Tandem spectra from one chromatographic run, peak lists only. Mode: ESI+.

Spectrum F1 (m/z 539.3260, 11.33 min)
# big peaks
508.3634,503.2879,502.5113,482.3021,453.2415,439.2839,401.1705,350.9804,310.2815,257.2642,256.2709,256.2569,235.1422,180.9167
# mid-size peaks
498.2413,353.2470,307.9088,165.0841

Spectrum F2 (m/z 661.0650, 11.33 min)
# big peaks
643.4763,623.5271,604.2678,586.7277,550.0146,517.5773,493.2813,485.8024,473.8158,469.1983,462.2313,424.0699,422.9522,379.2927,347.1116,304.2325,292.1949,248.0746

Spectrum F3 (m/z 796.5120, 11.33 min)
# big peaks
781.9207,710.1562,679.9618,653.3004,647.7322,611.6297,574.8807,574.7875,567.1567,555.2725,503.2848,335.2991,294.0960,235.1574,209.1501,207.0634,184.0747,134.0912

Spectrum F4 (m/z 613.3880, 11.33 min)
# big peaks
604.3926,599.9678,471.1746,465.4836,449.1530,418.3241,415.2503,409.2418,394.1782,382.1288,371.2394,371.2262,366.9182,337.1522,263.0943,129.0541,89.0632,80.9474

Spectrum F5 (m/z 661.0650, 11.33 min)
# big peaks
616.4800,597.8655,545.3587,500.2989,493.1916,406.7937,391.2741,385.1434,376.3289,365.1350,363.2261,360.6783,334.1600,242.1138,231.0671,223.1360,116.0827,103.0802

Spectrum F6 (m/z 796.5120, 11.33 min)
# big peaks
766.7625,763.5029,714.9474,702.1262,685.4240,680.1569,653.3154,635.7056,630.1061,608.6581,523.4351,517.2521,429.2217,412.6992,412.6570,348.7850,321.1723

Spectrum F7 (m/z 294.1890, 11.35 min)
# big peaks
279.2200,279.1952,255.7669,251.1336,226.1637,212.1466,212.0331,208.1660,202.0479,179.0715,149.0650,134.0760,133.0755,129.0681,125.9630,95.0943,95.0859,92.0621

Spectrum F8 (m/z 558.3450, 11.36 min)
# big peaks
558.3454,520.4826,518.3437,517.2526,498.3645,495.3466,445.7388,444.3044,440.2682,412.0960,378.0159,349.0807,317.1931,233.1842,199.0962,139.0924,133.0932,67.0537

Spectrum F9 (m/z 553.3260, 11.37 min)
# big peaks
448.9778,435.0271,415.2683,396.1945,385.1897,355.0669,333.2293,332.7428,309.2867,309.2726,278.2511,256.9625,193.1941,190.0508,162.9773,143.1121,123.0443,121.0991

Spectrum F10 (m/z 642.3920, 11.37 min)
# big peaks
631.3768,626.7160,608.3589,601.3008,596.2516,549.2209,504.2582,482.0225,444.2089,371.0633,302.1848,281.2062,279.2259,271.2548,237.1529,226.1805,133.0881,107.9668

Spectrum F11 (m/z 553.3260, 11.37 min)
# big peaks
532.9067,526.7578,523.3067,517.3557,517.2992,510.2415,493.1669,469.3643,448.2708,431.1717,378.9540,310.1634,291.1968,283.8301,264.1949,145.1040,113.1351,70.0662

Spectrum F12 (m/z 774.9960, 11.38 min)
# big peaks
774.9926
# mid-size peaks
735.0146,734.9344,693.1332,691.7980,648.5961,516.7998,409.9420,343.0347,339.8151,332.6806,149.1133,81.0319,80.9518
# small peaks
688.8583,687.4115,601.8497,426.7694

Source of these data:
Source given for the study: cover crops
Preparation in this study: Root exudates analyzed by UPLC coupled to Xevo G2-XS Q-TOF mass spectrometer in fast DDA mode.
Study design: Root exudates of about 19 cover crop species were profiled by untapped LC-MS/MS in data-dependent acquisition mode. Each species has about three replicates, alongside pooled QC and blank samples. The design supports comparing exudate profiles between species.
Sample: material: root exudate
Study: CoverCrop RootExudates LCMS/MS DDA
MassIVE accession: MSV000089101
